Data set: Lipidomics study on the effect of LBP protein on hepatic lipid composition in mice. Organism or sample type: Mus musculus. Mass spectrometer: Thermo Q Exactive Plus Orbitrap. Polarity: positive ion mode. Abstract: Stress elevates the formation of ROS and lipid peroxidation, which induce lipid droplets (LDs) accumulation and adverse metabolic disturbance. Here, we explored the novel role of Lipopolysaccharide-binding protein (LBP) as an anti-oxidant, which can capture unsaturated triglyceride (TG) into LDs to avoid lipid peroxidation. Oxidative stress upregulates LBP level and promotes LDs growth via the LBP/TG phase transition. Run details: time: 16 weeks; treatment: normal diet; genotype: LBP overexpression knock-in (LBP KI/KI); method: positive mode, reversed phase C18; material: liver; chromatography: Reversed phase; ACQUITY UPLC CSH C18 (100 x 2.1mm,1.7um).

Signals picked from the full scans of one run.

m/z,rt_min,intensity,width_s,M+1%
886.514,10.06,2.5e5,5,54
854.524,10.06,2.4e5,5,-
793.624,10.06,1.8e5,5,-
834.498,10.06,1.7e5,5,-
907.776,10.06,1.3e5,26,-
237.186,10.06,1.3e5,45,-
356.911,10.06,1.2e5,29,-
792.626,10.06,1.1e5,5,-
857.761,10.06,1.0e5,11,-
211.134,10.06,9.5e4,45,-
613.563,10.06,8.4e4,30,-
605.554,10.08,2.9e5,6,-
882.611,10.08,2.3e5,6,-
887.565,10.08,2.0e5,5,-
330.265,10.08,1.6e5,49,-
328.322,10.08,1.3e5,26,-
253.144,10.08,7.2e4,8,-
753.592,10.10,1.3e6,5,-
769.562,10.10,6.6e5,12,85
609.456,10.10,1.5e5,10,-
685.440,10.10,1.5e5,10,-
765.580,10.10,1.5e5,11,-
726.546,10.12,8.0e5,5,47
918.547,10.12,6.8e5,5,81
902.521,10.12,5.6e5,8,-
928.500,10.12,3.7e5,4,-
818.644,10.12,2.8e5,8,-
488.397,10.12,2.4e5,11,-
779.560,10.15,1.5e6,5,84
1201.832,10.15,1.4e6,5,-
844.542,10.15,1.0e6,8,63
813.553,10.15,9.6e5,5,-
840.528,10.15,8.1e5,11,57
880.539,10.15,7.9e5,9,-
860.514,10.15,7.6e5,5,-
819.638,10.15,5.7e5,12,-
912.528,10.15,4.8e5,9,-
821.543,10.15,4.4e5,4,-
293.212,10.15,4.3e5,84,-
655.570,10.15,4.3e5,7,-
